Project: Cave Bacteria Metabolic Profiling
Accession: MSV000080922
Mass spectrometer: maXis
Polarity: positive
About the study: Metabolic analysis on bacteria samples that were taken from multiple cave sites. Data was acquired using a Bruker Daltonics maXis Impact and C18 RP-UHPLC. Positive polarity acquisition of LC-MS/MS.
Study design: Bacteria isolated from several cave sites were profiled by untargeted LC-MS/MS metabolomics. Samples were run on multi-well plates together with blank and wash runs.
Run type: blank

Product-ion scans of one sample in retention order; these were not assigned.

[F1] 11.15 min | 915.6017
# MZ,rel_int
264.944,2
369.192,2
370.263,3
488.650,2
590.223,3
645.085,2
663.860,2
707.706,2
729.167,2
753.543,2
755.537,3
758.457,2
787.180,2
826.407,2
907.488,2
910.839,2
913.224,2
915.604,100

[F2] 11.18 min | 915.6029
# MZ,rel_int
184.885,1
208.215,2
298.016,2
361.011,1
369.264,2
387.273,2
437.202,1
599.157,2
630.617,2
739.931,1
753.547,2
753.674,1
759.119,1
780.507,2
843.893,1
860.652,1
882.228,1
915.603,100

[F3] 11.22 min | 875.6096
# MZ,rel_int
158.970,12
165.052,19
171.068,18
183.062,15
183.106,11
300.268,16
325.270,11
327.289,52
328.293,11
355.290,12
369.264,100
370.270,17
387.274,13
397.292,11
411.302,13
713.553,11
739.441,16
740.459,11

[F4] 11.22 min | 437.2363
# MZ,rel_int
108.077,7
121.114,8
149.026,13
184.892,16
186.899,8
190.172,7
213.041,7
225.058,7
252.879,7
253.883,7
272.885,8
301.208,7
301.232,7
346.813,7
380.209,7
389.172,7
435.322,9
437.236,100

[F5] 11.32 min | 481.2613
# MZ,rel_int
109.067,7
126.068,8
158.086,8
170.960,6
174.999,6
184.888,7
185.889,7
195.994,7
200.860,7
236.967,6
242.089,6
249.858,6
287.794,7
303.810,8
308.907,7
425.831,6
443.321,7
481.261,100

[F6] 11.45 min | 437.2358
# MZ,rel_int
109.098,8
128.959,8
129.972,8
134.060,10
185.012,9
240.900,9
244.859,8
250.191,9
254.882,9
256.035,8
257.000,8
262.855,8
299.126,8
330.933,9
336.011,11
367.198,10
419.949,8
437.236,100

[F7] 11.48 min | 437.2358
# MZ,rel_int
96.980,6
107.087,6
158.084,7
158.104,7
211.056,8
213.006,6
217.949,7
243.883,6
246.848,9
251.095,8
276.945,6
283.119,6
356.434,9
358.121,7
370.203,6
409.746,6
420.218,10
437.237,100

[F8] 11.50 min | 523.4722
# MZ,rel_int
95.091,18
123.118,33
137.131,14
142.033,14
151.148,18
180.979,13
182.904,14
207.201,12
254.099,27
270.964,13
333.898,12
346.858,17
376.814,12
394.200,13
431.308,13
436.758,13
487.764,12
523.471,100

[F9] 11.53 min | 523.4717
# MZ,rel_int
109.100,100
123.119,38
158.962,33
165.162,33
172.091,35
185.059,42
196.916,35
213.114,35
246.080,46
250.962,49
327.225,41
340.974,33
342.146,38
387.253,35
390.255,38
413.739,36
441.787,33
523.472,85

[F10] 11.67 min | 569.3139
# MZ,rel_int
158.970,11
172.090,10
172.983,9
177.016,12
212.088,9
220.929,14
249.104,8
275.931,8
276.102,11
286.104,8
339.196,11
348.180,8
358.214,8
371.254,14
418.691,8
446.709,8
489.248,11
569.313,100

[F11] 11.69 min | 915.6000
# MZ,rel_int
156.991,10
207.212,7
216.920,8
217.075,9
242.841,7
254.102,8
321.997,8
370.266,10
393.103,7
486.942,7
542.756,7
574.756,7
674.380,7
700.895,8
708.753,9
751.449,7
754.532,8
915.602,100

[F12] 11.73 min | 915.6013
# MZ,rel_int
135.003,10
156.066,11
219.059,12
254.109,14
263.903,12
294.148,10
389.285,11
485.741,13
496.897,11
497.943,10
613.458,11
645.327,10
690.984,12
728.898,11
906.194,10
911.599,11
913.599,10
915.598,100

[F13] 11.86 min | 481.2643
# MZ,rel_int
172.123,8
200.894,11
214.914,8
230.078,8
233.212,8
235.131,8
248.870,8
263.842,8
269.993,9
282.882,12
299.990,8
302.093,10
334.766,8
396.963,8
397.296,9
412.345,8
444.712,8
481.261,100

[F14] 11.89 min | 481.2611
# MZ,rel_int
122.962,10
189.038,9
246.864,8
246.895,8
254.097,13
264.870,12
265.044,9
278.893,8
292.826,9
310.897,9
312.827,9
327.131,9
328.142,9
338.906,9
342.836,9
370.342,9
449.788,9
481.261,100

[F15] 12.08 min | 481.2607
# MZ,rel_int
96.974,7
132.088,7
174.899,7
186.924,7
202.882,8
231.092,8
248.901,11
253.054,7
254.930,7
267.325,7
307.888,7
321.805,8
344.979,7
371.871,7
389.764,7
395.215,9
399.776,7
481.261,100

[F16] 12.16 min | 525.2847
# MZ,rel_int
155.002,14
158.934,17
170.928,17
172.095,16
186.921,18
214.921,20
218.913,16
249.131,15
250.936,34
256.225,14
264.870,13
266.909,13
327.172,19
344.875,15
354.892,16
389.972,14
399.287,13
525.287,100

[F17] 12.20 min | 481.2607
# MZ,rel_int
176.938,10
189.902,7
206.897,8
214.911,11
232.925,21
248.900,17
250.932,11
250.983,11
263.966,8
274.910,12
276.994,8
325.182,9
331.846,8
339.852,11
344.982,9
345.909,8
378.017,9
481.260,100

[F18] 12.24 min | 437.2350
# MZ,rel_int
88.934,12
129.103,11
186.918,11
188.916,17
202.893,14
206.928,15
232.927,11
250.931,12
265.138,11
274.835,10
302.331,10
317.330,10
322.864,16
327.347,11
347.938,10
355.866,10
366.957,11
437.234,100

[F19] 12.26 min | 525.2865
# MZ,rel_int
162.946,13
172.094,16
230.887,16
250.937,11
358.865,11
379.313,15
385.201,12
388.019,12
399.295,12
400.332,12
402.814,13
419.048,12
429.134,11
445.017,11
459.278,11
460.143,14
460.378,11
525.284,100

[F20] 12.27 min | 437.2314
# MZ,rel_int
159.085,14
169.137,21
187.998,14
214.919,18
232.928,18
240.912,17
248.894,13
250.935,15
258.122,14
292.796,16
313.334,15
314.867,14
314.997,15
331.394,15
341.377,13
355.135,14
435.466,15
437.234,100

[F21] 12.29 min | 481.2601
# MZ,rel_int
109.102,11
130.049,11
153.105,12
158.930,19
214.913,26
248.902,12
259.187,11
266.923,11
293.845,15
321.013,15
323.290,11
331.338,13
339.412,11
361.805,12
362.789,11
372.926,12
412.160,12
481.260,100

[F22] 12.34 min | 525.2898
# MZ,rel_int
102.058,12
156.887,12
166.098,11
214.918,24
226.118,12
244.091,11
311.090,12
360.400,15
376.065,13
383.351,12
387.354,12
424.318,12
440.454,12
458.376,11
484.166,12
491.868,13
497.762,11
525.290,100

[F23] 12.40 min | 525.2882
# MZ,rel_int
186.093,13
197.022,15
214.916,22
261.204,13
302.813,13
303.993,14
347.784,14
362.800,12
389.250,13
397.791,12
397.867,14
416.736,16
455.385,13
461.151,14
502.171,14
506.269,12
523.274,16
525.290,100

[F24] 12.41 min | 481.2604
# MZ,rel_int
102.060,10
115.982,10
186.123,11
214.914,15
230.895,11
258.900,12
275.950,10
311.171,10
339.053,11
364.191,10
384.827,11
395.400,10
401.993,11
407.821,11
419.427,12
428.810,11
445.752,14
481.259,100

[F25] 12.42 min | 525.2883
# MZ,rel_int
165.121,11
174.902,14
176.990,10
214.920,11
228.143,11
232.924,15
238.883,11
330.947,11
337.036,11
357.323,10
372.251,11
394.239,10
398.188,11
439.337,12
474.308,11
479.658,11
497.252,11
525.288,100

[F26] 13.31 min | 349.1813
# MZ,rel_int
113.909,12
126.005,14
154.940,11
158.031,11
214.920,11
222.990,15
229.078,11
230.914,12
232.002,11
241.054,11
248.186,14
249.098,17
265.906,12
271.082,11
285.086,24
311.072,11
347.172,13
349.183,100

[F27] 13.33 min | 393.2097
# MZ,rel_int
139.017,4
149.022,4
151.021,4
158.075,4
172.022,4
255.889,4
259.735,4
267.077,7
277.167,4
285.095,6
286.945,4
307.065,4
309.150,10
311.169,4
329.178,8
332.127,4
347.192,7
393.209,100

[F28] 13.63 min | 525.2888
# MZ,rel_int
53.988,14
144.991,12
147.110,12
180.993,12
244.906,11
251.981,12
284.335,11
297.938,11
304.080,12
326.105,11
344.079,12
356.104,12
360.815,12
434.783,11
459.131,12
461.149,12
463.237,11
525.290,100

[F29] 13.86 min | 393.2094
# MZ,rel_int
125.032,17
130.083,15
155.084,16
176.007,16
183.062,16
195.093,17
196.866,16
217.242,18
257.107,20
311.167,20
327.152,21
327.841,16
329.173,24
345.891,20
347.198,19
381.888,18
391.255,16
393.206,100

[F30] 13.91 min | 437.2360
# MZ,rel_int
103.055,9
158.081,12
205.009,8
212.103,10
226.881,9
232.966,11
233.003,9
237.145,9
244.098,9
248.894,9
249.164,10
258.916,8
315.305,11
383.390,10
389.478,11
398.851,9
401.192,10
437.236,100

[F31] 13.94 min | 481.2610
# MZ,rel_int
129.103,11
148.976,9
207.069,10
240.090,12
243.018,11
265.041,11
267.097,10
277.114,10
301.141,10
312.133,10
317.905,12
330.217,10
342.138,13
342.937,10
358.173,9
375.217,16
450.806,10
481.264,100

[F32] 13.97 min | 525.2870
# MZ,rel_int
95.083,10
119.048,11
125.994,10
172.094,12
193.102,10
224.155,10
248.145,10
256.016,10
266.983,12
270.964,9
284.217,16
299.064,10
357.037,12
378.087,10
390.113,11
413.447,10
497.239,10
525.286,100

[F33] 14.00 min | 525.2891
# MZ,rel_int
95.085,9
130.065,9
185.145,11
188.102,8
233.115,8
238.137,8
266.763,9
296.249,12
310.961,9
313.226,9
317.076,9
324.929,8
372.970,9
403.062,8
479.266,9
480.464,8
523.464,15
525.289,100

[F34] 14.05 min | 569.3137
# MZ,rel_int
133.054,12
153.007,11
160.964,11
194.087,11
274.981,10
275.043,10
323.150,10
342.275,11
401.045,11
405.044,11
416.988,12
417.065,11
494.199,11
542.534,11
544.063,12
565.327,13
566.975,11
569.317,100

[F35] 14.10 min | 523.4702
# MZ,rel_int
95.083,97
127.031,81
131.048,84
177.053,87
184.073,84
187.122,97
197.086,84
226.163,94
227.180,84
250.128,87
267.048,84
290.136,94
295.995,93
324.166,100
354.189,86
414.860,90
427.230,83
496.437,87

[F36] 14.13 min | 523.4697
# MZ,rel_int
117.068,80
120.083,76
123.117,90
133.084,77
156.073,87
172.099,82
188.098,95
241.122,79
247.147,71
249.113,100
259.091,75
295.168,68
299.112,75
327.230,68
355.076,69
425.248,76
440.242,69
495.853,72

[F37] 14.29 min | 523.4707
# MZ,rel_int
95.085,43
125.137,49
136.063,100
151.146,43
173.077,45
243.099,42
251.110,49
268.108,78
271.013,46
274.928,46
275.261,43
281.273,52
297.238,44
307.072,47
311.049,44
455.220,46
487.114,45
523.474,85

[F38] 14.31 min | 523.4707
# MZ,rel_int
96.086,51
109.098,53
111.117,58
123.116,49
137.130,49
167.078,49
172.098,53
187.109,51
195.080,59
293.198,62
296.191,51
335.021,50
348.147,52
371.197,54
454.228,51
495.194,52
520.157,50
523.473,100

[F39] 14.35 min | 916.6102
# MZ,rel_int
265.051,12
321.234,11
330.835,12
356.858,11
360.223,13
374.979,12
375.017,11
441.185,13
508.051,12
540.139,13
571.307,15
577.214,11
589.403,11
726.915,11
740.445,16
753.538,12
754.556,16
916.596,100

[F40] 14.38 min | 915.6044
# MZ,rel_int
172.095,9
220.967,8
289.175,9
336.967,8
349.097,8
439.912,8
449.343,9
482.139,9
599.274,8
690.813,8
694.139,8
715.167,10
728.223,8
753.538,8
777.157,8
824.899,8
829.038,10
915.598,100

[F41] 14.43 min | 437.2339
# MZ,rel_int
151.041,8
172.094,10
187.146,9
202.125,8
211.093,7
240.829,9
265.207,9
268.134,8
287.049,7
295.220,9
298.679,7
301.130,10
317.198,8
344.175,7
346.806,8
369.200,7
387.310,8
437.235,100

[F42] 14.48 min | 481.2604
# MZ,rel_int
117.036,9
152.054,18
157.986,9
158.079,9
160.075,10
181.126,8
203.064,8
212.086,8
220.115,9
246.242,8
315.182,8
339.185,9
345.216,8
347.095,9
387.813,8
402.252,13
479.339,9
481.264,100

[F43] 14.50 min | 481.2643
# MZ,rel_int
163.147,9
172.098,8
173.095,9
176.121,10
183.049,11
185.115,10
186.107,9
194.084,8
197.137,9
199.182,8
252.132,9
254.045,8
254.096,9
270.235,9
288.888,9
343.140,8
385.838,10
481.261,100

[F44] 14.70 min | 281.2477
# MZ,rel_int
93.034,10
96.088,9
100.949,10
107.085,11
110.036,11
121.028,19
121.100,18
125.096,14
133.063,11
135.114,10
145.108,11
149.023,100
150.025,35
167.109,11
187.119,10
196.980,9
211.180,14
263.200,11

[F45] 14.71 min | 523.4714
# MZ,rel_int
65.917,24
95.084,39
97.101,25
109.099,74
111.120,30
226.219,26
291.230,26
315.195,28
329.246,30
330.008,26
343.714,24
353.927,27
359.755,23
379.248,24
463.865,28
521.284,35
521.336,25
523.473,100

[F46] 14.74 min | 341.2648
# MZ,rel_int
100.074,7
109.098,8
114.095,6
119.085,7
123.121,7
133.102,11
143.141,6
150.134,6
152.813,9
157.101,8
187.144,7
198.092,7
210.132,9
223.148,9
235.138,7
307.288,6
313.068,7
341.264,100

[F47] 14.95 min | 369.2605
# MZ,rel_int
105.069,13
135.119,17
136.943,14
162.906,20
165.975,10
184.886,26
196.091,11
205.185,9
219.882,10
255.212,11
287.272,10
327.228,25
342.985,11
349.313,11
351.319,10
354.312,10
367.225,11
369.260,100

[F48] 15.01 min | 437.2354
# MZ,rel_int
138.088,7
149.023,7
151.112,7
183.136,7
184.890,17
185.126,7
185.892,8
187.057,7
199.185,7
252.874,14
265.142,8
277.280,6
289.294,7
330.088,6
369.266,7
389.345,12
403.354,6
437.235,100

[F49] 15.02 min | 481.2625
# MZ,rel_int
109.102,8
133.109,8
149.018,8
149.134,10
162.133,8
164.917,10
169.089,10
172.096,13
254.108,8
259.985,8
283.073,9
283.260,11
300.713,9
352.956,9
369.151,9
461.433,9
479.372,12
481.260,100

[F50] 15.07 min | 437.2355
# MZ,rel_int
101.060,4
125.099,5
135.128,4
149.021,4
165.169,6
172.110,5
177.008,5
184.888,12
189.159,4
249.161,5
252.873,4
359.178,5
374.182,5
389.336,4
393.367,4
418.337,4
435.217,4
437.236,100

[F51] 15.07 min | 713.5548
# MZ,rel_int
123.114,7
127.056,5
137.136,6
151.146,6
195.003,100
201.079,7
207.205,5
299.255,7
327.288,23
328.284,7
355.274,10
356.282,5
369.260,18
370.275,5
401.209,8
523.469,34
524.474,17
539.485,5

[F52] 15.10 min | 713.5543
# MZ,rel_int
97.100,7
109.099,6
137.135,6
151.151,6
195.003,100
201.074,6
207.206,5
299.260,9
327.290,10
328.292,8
369.262,18
370.265,5
371.275,5
523.471,42
524.476,21
538.503,8
545.450,6
711.406,5

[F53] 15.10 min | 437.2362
# MZ,rel_int
94.064,5
123.097,7
141.101,6
149.021,32
170.165,7
172.096,9
179.176,5
181.118,5
184.891,14
186.910,11
194.128,6
252.874,6
252.934,5
253.877,6
308.201,6
319.300,6
345.356,6
437.233,100

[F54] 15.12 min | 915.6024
# MZ,rel_int
84.992,3
173.017,3
195.002,4
252.887,3
291.017,4
310.905,4
387.284,3
454.880,3
504.656,3
514.780,4
586.834,4
599.172,4
755.559,5
758.655,3
862.351,4
872.444,3
888.772,4
915.605,100

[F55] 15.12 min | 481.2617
# MZ,rel_int
119.085,5
127.038,5
163.150,6
178.817,4
187.149,5
241.227,7
242.854,5
252.880,4
269.151,6
289.118,5
315.153,5
330.796,4
348.655,6
376.775,5
432.858,5
437.178,4
462.440,6
481.264,100

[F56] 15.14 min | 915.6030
# MZ,rel_int
352.250,2
387.263,2
421.857,2
437.228,3
438.788,3
474.332,3
478.749,3
486.790,3
499.125,2
505.684,3
576.856,2
657.255,3
675.295,3
685.505,3
701.576,3
753.540,4
861.441,2
915.601,100

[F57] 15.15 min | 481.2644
# MZ,rel_int
120.985,6
157.123,6
212.099,7
219.095,6
219.254,7
230.193,7
241.107,7
269.096,6
283.270,6
285.291,6
301.186,6
303.148,7
306.188,6
313.835,6
340.993,6
391.265,7
431.667,6
481.262,100

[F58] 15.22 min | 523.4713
# MZ,rel_int
95.086,30
109.100,27
137.133,20
148.935,14
159.002,14
161.135,20
173.100,14
176.010,14
176.155,14
184.891,20
207.209,13
223.837,13
225.215,16
249.070,15
256.831,14
369.005,14
438.284,13
523.468,100

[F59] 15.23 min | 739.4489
# MZ,rel_int
176.991,8
195.001,17
198.974,75
216.984,9
226.956,8
247.076,8
287.190,16
293.126,10
299.258,9
352.808,10
353.920,8
475.245,9
497.237,10
523.469,10
537.140,9
549.482,15
721.418,9
739.444,100

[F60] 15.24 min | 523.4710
# MZ,rel_int
95.084,25
107.073,18
109.102,18
123.121,16
125.131,19
151.147,25
165.164,16
166.167,14
184.890,22
186.880,16
189.159,14
225.109,16
235.137,18
270.316,14
272.901,13
301.206,26
366.801,16
523.469,100

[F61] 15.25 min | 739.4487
# MZ,rel_int
84.040,14
140.073,14
195.004,21
198.973,74
199.976,19
216.985,20
263.197,12
287.202,27
299.291,14
346.794,15
475.252,15
476.941,14
494.861,14
497.250,21
524.472,13
549.487,15
564.589,13
739.447,100

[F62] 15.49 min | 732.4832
# MZ,rel_int
98.034,9
123.117,9
127.038,19
137.133,15
145.046,20
151.147,8
176.993,10
195.003,100
197.006,9
225.223,11
243.236,10
299.254,8
369.261,30
387.271,22
475.254,10
537.497,10
539.492,10
560.473,9

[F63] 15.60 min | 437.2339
# MZ,rel_int
151.051,11
181.054,8
184.890,9
187.076,7
188.108,9
208.132,8
212.091,8
216.978,9
218.966,8
226.262,9
241.048,7
258.855,9
276.803,11
289.875,7
338.172,8
368.807,10
434.899,7
437.235,100

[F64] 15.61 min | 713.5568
# MZ,rel_int
111.113,9
123.115,9
155.077,9
176.991,16
195.004,100
225.226,11
244.247,8
291.855,9
299.255,16
369.266,10
441.741,8
453.914,8
499.734,9
523.471,68
524.471,19
537.492,16
538.498,12
545.446,14

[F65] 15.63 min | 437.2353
# MZ,rel_int
109.098,11
151.981,9
167.089,13
170.002,10
172.096,12
193.064,11
210.109,11
226.070,9
234.876,12
240.083,11
291.149,11
301.835,10
331.178,9
337.007,10
359.186,12
379.128,9
426.701,11
437.235,100

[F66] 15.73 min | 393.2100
# MZ,rel_int
136.927,11
149.015,9
157.013,10
158.086,11
158.992,11
170.934,9
171.912,9
191.925,12
198.913,10
229.948,9
244.147,10
248.130,9
250.003,11
273.098,10
323.143,9
335.330,9
391.249,10
393.211,100

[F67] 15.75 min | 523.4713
# MZ,rel_int
95.095,63
117.029,52
123.119,65
136.058,82
151.144,50
171.079,44
172.091,60
182.893,56
200.145,48
213.093,46
218.748,66
256.898,43
313.057,45
396.009,51
427.958,46
434.198,42
477.827,44
523.467,100

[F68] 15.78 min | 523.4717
# MZ,rel_int
95.086,51
109.103,100
133.068,50
137.125,59
227.046,50
232.906,58
234.030,54
242.216,60
243.226,54
256.224,50
321.039,52
342.150,62
349.365,56
361.072,66
412.027,50
433.346,50
480.713,56
523.472,56

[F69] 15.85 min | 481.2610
# MZ,rel_int
149.030,8
170.960,7
186.114,9
204.881,8
226.887,7
252.855,8
253.817,7
259.994,7
329.141,8
357.763,8
358.203,7
372.691,7
388.783,11
418.251,7
426.947,8
427.296,9
478.718,7
481.261,100

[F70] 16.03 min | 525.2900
# MZ,rel_int
120.077,11
256.226,12
284.214,14
296.198,10
308.767,10
309.141,10
309.827,10
336.806,11
345.774,10
349.737,13
362.308,10
372.312,10
384.309,10
406.273,11
448.758,10
476.252,10
483.729,10
525.288,100

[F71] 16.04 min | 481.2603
# MZ,rel_int
147.047,8
186.115,8
187.119,10
201.873,8
210.879,9
246.859,11
255.054,10
269.014,9
304.849,9
314.783,9
335.859,8
351.807,8
375.911,9
383.332,9
385.135,9
419.310,9
421.992,11
481.259,100

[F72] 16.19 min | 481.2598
# MZ,rel_int
158.080,19
158.930,14
186.922,35
214.916,32
230.893,30
232.926,17
248.899,20
250.941,17
254.895,13
256.943,14
316.365,15
361.968,13
362.881,19
368.315,13
377.995,15
418.308,17
439.266,13
481.259,100

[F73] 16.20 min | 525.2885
# MZ,rel_int
102.072,11
175.910,12
200.143,11
214.919,34
216.944,16
232.926,27
295.200,11
305.882,12
340.233,13
346.933,11
349.799,15
403.209,12
427.292,11
435.168,11
442.129,13
448.429,11
493.108,13
525.290,100

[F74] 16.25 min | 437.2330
# MZ,rel_int
102.064,10
132.926,12
176.942,10
186.921,10
188.894,10
214.919,14
216.951,17
230.947,12
232.930,21
255.085,10
275.937,14
284.090,10
311.806,10
334.326,11
338.867,14
382.904,13
407.367,10
437.236,100
